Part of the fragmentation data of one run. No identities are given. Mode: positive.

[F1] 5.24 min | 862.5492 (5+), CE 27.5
309.2800	100
310.2466	7
310.2828	25
332.6157	9
391.8550	9
409.4136	10
454.1405	10
494.9631	10
524.3489	11
1314.5898	12
3133.0662	14

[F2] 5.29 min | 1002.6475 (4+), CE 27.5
309.2790	100
310.2838	16
327.2045	5
363.1547	6
889.2997	8
2172.0908	9

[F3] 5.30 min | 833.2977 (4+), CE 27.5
246.7582	5
260.5170	6
283.2640	8
296.6039	7
307.2646	9
309.2791	100
310.2841	21
2118.6592	10
2263.2891	11

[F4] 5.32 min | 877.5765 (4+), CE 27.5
255.4871	6
275.9968	5
295.3012	6
307.2634	10
309.2793	100
310.2831	20
358.8663	6
415.5196	6
1490.6381	7
1522.7531	7
2449.9551	8
3469.1191	9

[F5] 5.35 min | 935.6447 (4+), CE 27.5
309.2793	100
310.2817	13
415.1770	41
416.1802	28
471.2404	39
472.2431	36
527.3031	38
528.3052	64
563.2299	21
564.2335	23
581.2406	23
582.2449	29
620.2958	24
637.3114	17
638.3024	20
675.3589	14
676.3616	20
694.3759	18
732.4198	26
838.4417	12
3004.2998	17
3290.4546	18

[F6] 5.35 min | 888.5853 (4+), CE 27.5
261.3825	6
283.2594	8
309.2791	100
310.2832	20
1251.3470	8
2163.1558	9
2722.1782	13

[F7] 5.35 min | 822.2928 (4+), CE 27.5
298.1749	8
309.2793	100
310.2829	22
331.1765	8
351.8180	8
508.5794	9
634.4578	10
1079.4569	11
1584.2339	11

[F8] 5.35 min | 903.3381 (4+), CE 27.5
257.4865	8
284.0732	9
309.2802	100
310.2823	24
590.4440	12
1738.5798	14

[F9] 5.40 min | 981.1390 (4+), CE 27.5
283.1752	7
284.2154	5
307.2632	5
309.2794	100
310.2841	19
342.8027	5
398.3848	5
410.5816	5
478.7834	7
508.4913	5
642.5021	6
721.6518	7
2122.0864	7
2169.9470	7
3172.0312	7

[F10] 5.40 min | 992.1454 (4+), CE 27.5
283.1774	7
309.2793	100
310.2825	21
327.2021	9
387.9072	6
484.1094	6
499.9240	6
502.1361	6
870.8043	7
3115.1667	8

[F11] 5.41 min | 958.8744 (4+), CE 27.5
283.1774	7
307.2639	7
309.2794	100
310.2841	24
310.3147	5
325.0479	4
505.0807	5
651.8144	5
677.2571	5
678.8444	5
774.5488	6
969.7546	6
1081.0907	6
1137.4827	6
2135.7979	7
2287.3206	6

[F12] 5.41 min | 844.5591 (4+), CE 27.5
231.9534	4
283.2639	7
309.2793	100
310.2839	15
330.6041	5
332.6050	5
395.3261	7
661.4893	21
705.9911	8
844.5634	10
1784.5947	7
2212.2598	7
2531.8579	10

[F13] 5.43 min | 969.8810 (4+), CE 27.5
283.1764	7
283.2615	4
292.0123	5
309.2795	100
310.2831	16
327.2027	5
340.3897	4
371.2284	7
415.2526	5
415.3497	4
454.8032	4
599.1808	5
635.7525	6
812.2914	5

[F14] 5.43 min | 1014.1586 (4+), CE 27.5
279.7230	7
283.1770	8
287.9409	6
309.2794	100
310.2830	23
319.0233	6
508.6459	8
518.4102	7
1151.0660	8
1976.3915	9
2984.2305	9

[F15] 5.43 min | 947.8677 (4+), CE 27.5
309.2794	100
310.2833	17
402.8024	5
415.2539	5
571.7149	6
799.3605	6
972.5285	7
1759.1345	6
2312.0510	7
2926.9019	8

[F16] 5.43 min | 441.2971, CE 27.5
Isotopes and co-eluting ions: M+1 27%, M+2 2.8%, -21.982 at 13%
56.0375	14
91.9529	77
104.0322	15
137.9250	14
315.1565	16
342.9440	16
441.2941	100

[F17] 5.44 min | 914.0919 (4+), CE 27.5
267.6274	9
271.8648	7
283.3662	7
297.8423	9
307.2630	13
309.2787	100
310.2845	22
331.1776	11
508.5892	13
1396.6140	12
1593.7971	12
3460.2480	14

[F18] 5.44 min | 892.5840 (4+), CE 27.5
283.2621	9
309.2794	100
310.2845	28
479.8548	11
494.7040	9
641.7333	13
1400.8363	15
1414.1061	13
2638.8499	14
2922.8618	15
2953.6323	16

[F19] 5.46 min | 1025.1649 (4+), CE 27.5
309.2794	100
309.3097	8
310.2845	23
327.2006	7
458.4692	6
507.7547	7
1662.2614	9

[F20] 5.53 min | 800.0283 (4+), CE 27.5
224.5423	8
255.8867	8
257.5598	8
274.0796	8
283.2661	10
307.2640	12
309.2797	100
310.2840	15
508.1333	10
1412.3569	13

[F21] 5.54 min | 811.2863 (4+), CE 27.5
275.1161	5
283.2666	4
309.2794	100
310.2841	18
353.3029	5
364.2336	5
595.0712	7
729.1481	6
1425.2837	7
2743.5410	8

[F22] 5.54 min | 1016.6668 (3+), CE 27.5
247.4651	12
275.1635	14
307.2657	23
309.2792	100
310.2829	21
379.4899	17

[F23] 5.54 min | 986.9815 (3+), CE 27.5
213.9092	11
220.8306	12
286.6606	15
298.1368	11
307.2635	22
309.2798	100
310.5769	14
315.1088	12
566.3512	16
2817.1426	21

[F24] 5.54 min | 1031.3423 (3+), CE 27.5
307.2629	23
309.2791	100
310.2843	29
364.8607	23
404.7814	25
508.5223	29
638.0632	30
1182.6346	33
1960.5350	38

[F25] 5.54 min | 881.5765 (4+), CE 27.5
247.6758	9
262.3081	11
283.1738	15
309.2794	100
310.2831	36
478.2765	12
584.7386	14
1118.2800	16
1596.1615	17
2261.5210	15
2987.0098	17

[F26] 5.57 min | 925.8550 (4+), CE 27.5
283.1764	4
309.2794	100
310.2834	13
337.2764	7
420.5197	5
536.3008	6
606.6919	5
650.6971	5
775.9724	6
855.9838	6
1766.4489	7

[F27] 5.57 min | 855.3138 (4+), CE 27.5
251.8937	5
309.2796	100
310.2831	10
323.2597	7
665.8888	7
1755.9001	7
2033.8051	7

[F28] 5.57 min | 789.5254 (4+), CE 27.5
283.2629	15
307.2658	7
309.2792	100
310.2830	21
439.5141	7
457.5570	7
508.7638	11
1222.9547	8
2018.6727	10

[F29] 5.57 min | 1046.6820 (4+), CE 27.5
297.4008	9
307.2650	12
309.2796	100
310.2817	24
381.5105	11
432.4949	14
432.5545	11
502.9043	13
831.9280	16
976.1962	13
1061.7932	13
1228.7336	15
1459.8866	14
1592.3801	16
2117.5659	16
2561.4175	18
2976.4937	15
3011.5044	18

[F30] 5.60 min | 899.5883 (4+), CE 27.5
279.2933	4
288.2089	6
294.8275	5
309.2793	100
309.3137	6
310.2839	16
318.2151	5
325.9774	5
338.8979	5
544.5161	5
641.7179	5
735.8057	5
770.6886	6
870.7874	6
1374.5543	6
1535.5750	7
2550.8167	7

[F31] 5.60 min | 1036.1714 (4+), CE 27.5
296.4584	14
309.2794	100
337.2718	12
346.9899	13
848.3484	18
1116.4886	20
1564.8666	16
2616.7471	20

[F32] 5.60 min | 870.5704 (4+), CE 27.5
282.9398	12
283.2652	16
289.4758	11
299.8244	10
309.2803	100
310.2835	16
343.2563	10
1851.6519	17
2539.5825	20
3259.5278	17

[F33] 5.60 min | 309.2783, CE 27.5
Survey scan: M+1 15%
53.6993	31
66.1920	34
74.4463	34
91.9521	63
128.4386	41
134.4340	36
194.3034	40
246.9784	35
309.2784	100

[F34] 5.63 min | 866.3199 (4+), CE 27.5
309.2798	100
310.2846	14
370.2018	6
606.7766	7
613.1249	7
769.5828	7
943.9830	9
999.7513	10
2153.4548	10

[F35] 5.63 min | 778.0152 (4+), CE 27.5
218.7168	10
262.0087	9
309.2788	100
310.2828	21
424.3165	10
482.1138	11
1049.8455	14
1144.4299	15
1792.9862	15

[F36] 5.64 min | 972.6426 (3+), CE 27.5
227.2840	8
238.4749	9
279.8535	11
307.2639	18
309.2788	100
310.2830	20
361.9477	11
618.0374	12
741.5006	12
1335.8010	13

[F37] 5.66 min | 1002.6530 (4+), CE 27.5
307.2645	7
309.2788	100
309.3111	10
310.2824	25
323.9619	6
377.8095	7
459.2816	8
508.2979	7
524.1355	7
525.6426	7
613.5143	8
1598.4298	9

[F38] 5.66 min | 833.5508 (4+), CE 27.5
235.6847	3
263.0946	3
263.1220	3
283.2641	4
309.2795	100
310.2830	17
647.8541	4
698.3190	4
1849.4750	6

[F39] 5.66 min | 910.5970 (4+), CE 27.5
294.2804	8
304.9333	8
309.2799	100
310.2844	14
369.5147	9
416.3610	10
450.8903	10
461.4061	9
639.9648	10
726.8705	11
781.2780	10
1399.9971	15
3429.2773	16

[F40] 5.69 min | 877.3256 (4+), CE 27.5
275.8233	6
309.2796	100
310.2840	21
327.1997	7
374.3185	7
421.9411	7
424.4755	8
453.4800	7
541.3362	9
694.5655	11
809.5194	11
906.1658	10
1146.7532	9
1596.7930	12
1815.4556	11
2086.6794	11

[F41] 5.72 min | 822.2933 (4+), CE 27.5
226.6932	4
250.2171	5
264.6852	5
309.2796	100
310.2827	17
370.2995	6
417.3243	4
453.9165	6
541.9858	6
639.4950	16
804.5562	15
878.7827	7
966.2188	6
979.0338	6
1590.4736	7
2015.5177	7
2406.5945	7

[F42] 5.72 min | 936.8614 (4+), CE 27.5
309.2794	100
310.2828	17
415.2528	6
427.8459	5
503.3037	5
600.6287	5
633.7272	6
648.1534	5
697.1954	6
723.7816	6
783.5050	10
1256.0170	6
2585.6960	7
2613.9536	7

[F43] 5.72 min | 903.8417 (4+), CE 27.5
258.9981	6
261.8481	6
309.2790	100
310.2824	11
485.3390	8
508.5874	10
565.0008	7
862.5795	9
2117.7993	10

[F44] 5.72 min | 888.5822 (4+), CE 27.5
283.1754	8
307.3618	7
309.2793	100
310.2829	29
321.6934	7
327.2019	8
415.2622	7
468.0369	8
571.3207	7
705.5098	11
829.5060	8

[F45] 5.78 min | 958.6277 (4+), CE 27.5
283.1762	5
307.2635	8
309.2794	100
310.2829	16
327.2017	6
375.1960	4
421.1706	4
674.0273	4
806.3301	5
1027.1530	7
1265.5432	6

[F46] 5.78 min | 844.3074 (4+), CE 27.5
232.6692	4
239.5273	4
240.0713	4
295.2047	4
309.2795	100
310.2833	17
399.9470	5
540.5770	5
551.0865	5
648.1520	5
661.4861	11
677.0371	5
740.7391	7
785.4786	16
1187.9258	7
1325.7889	7
1569.2386	7
2832.7830	8

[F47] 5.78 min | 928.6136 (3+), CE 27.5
191.1841	6
307.2623	19
309.2797	100
310.2842	20
401.9053	10
755.6992	11
1987.4346	15

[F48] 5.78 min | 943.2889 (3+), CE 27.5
307.2630	8
309.2797	100
310.2839	13
390.6181	7
582.1631	8
756.5471	9
1595.0822	11

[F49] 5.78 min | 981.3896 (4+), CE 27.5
309.2793	100
310.2824	21
349.6858	9
358.1589	10
443.6620	11
507.6767	12
543.9078	13
1015.9406	12
1597.7827	15
1745.1312	13
2148.4036	14

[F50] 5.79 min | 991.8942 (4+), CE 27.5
309.2788	100
310.2822	19
329.6294	13
508.5676	19
627.3799	15
662.9266	15
857.7665	14
1078.3878	19
1098.0453	16
1710.6431	21
3020.1440	24
3072.7019	20

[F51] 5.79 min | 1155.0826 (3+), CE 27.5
266.8411	23
309.2802	100
455.9309	29
632.2966	29
659.7140	30
884.7518	33
932.0507	34
938.9418	33
1196.4452	34
1800.4178	44

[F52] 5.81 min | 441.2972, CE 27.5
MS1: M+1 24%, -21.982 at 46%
91.9515	47
127.1177	7
286.9977	9
315.1551	12
441.2985	100

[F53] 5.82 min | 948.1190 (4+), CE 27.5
309.2795	100
310.2826	14
327.2031	8
757.2294	10
952.0665	8
1000.5166	9
1594.7129	9
1595.2759	12

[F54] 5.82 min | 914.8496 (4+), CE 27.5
250.1564	6
250.5250	5
256.0305	5
276.8393	5
305.2547	6
309.2795	100
310.2829	29
547.3943	6
585.7786	6

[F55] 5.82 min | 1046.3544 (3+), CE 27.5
225.8732	7
238.1739	7
275.0555	7
309.2790	100
358.8171	8
385.8325	11
389.5525	11
782.5052	19

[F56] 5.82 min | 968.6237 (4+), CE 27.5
298.4003	12
303.4768	13
309.2801	100
310.2837	14
366.3480	12
453.8753	17
455.0163	16
529.3067	14
693.6993	18
721.3623	16
929.2195	16
992.2473	17
1998.5272	18
2248.9229	19
2458.0237	20
2648.5464	20
3175.5320	22

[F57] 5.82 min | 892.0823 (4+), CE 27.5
304.2696	13
309.2789	100
310.2836	20
341.0111	11
341.5905	12
454.0227	12
779.0967	21
856.5764	15
3400.1619	24

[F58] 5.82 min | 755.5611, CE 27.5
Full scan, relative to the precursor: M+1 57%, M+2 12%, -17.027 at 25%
83.0728	29
89.0601	100
91.9533	55
104.0704	31
133.0867	38
148.9424	44
270.2337	36
270.7085	32
309.2800	49

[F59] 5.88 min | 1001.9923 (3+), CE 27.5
241.8361	5
272.8414	4
307.2637	7
309.2796	100
310.2831	16
351.9307	5
390.3199	5
410.5972	4
1007.0303	7
1266.9370	7

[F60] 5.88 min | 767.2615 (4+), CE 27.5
264.2722	9
309.2796	100
310.2834	18
449.2918	9
567.5851	10
684.2703	10
2177.0339	10

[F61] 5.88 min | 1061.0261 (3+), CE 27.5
218.6429	6
298.0397	7
309.2799	100
310.2832	8
322.0517	8
323.5593	8
447.5925	9
456.8778	9
490.4937	9
931.8871	10
1288.8309	11
2045.3751	13
2939.4998	14
3012.8152	14

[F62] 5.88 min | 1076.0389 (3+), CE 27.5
249.8977	11
263.6383	11
309.2798	100
310.2837	23
581.1617	13
862.3907	16
2280.5027	16

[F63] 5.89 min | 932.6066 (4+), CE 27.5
279.7934	15
309.2800	100
310.2815	20
327.9834	17
331.1820	15
437.3997	18
531.2932	21
681.0237	22
782.5068	53

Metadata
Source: Mus musculus
MS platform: Thermo Q Exactive Orbitrap
This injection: material: blood plasma; medium: control diet; treatment: dimethyl fumarate; sample source: Plasma; diet: ctrl
Project: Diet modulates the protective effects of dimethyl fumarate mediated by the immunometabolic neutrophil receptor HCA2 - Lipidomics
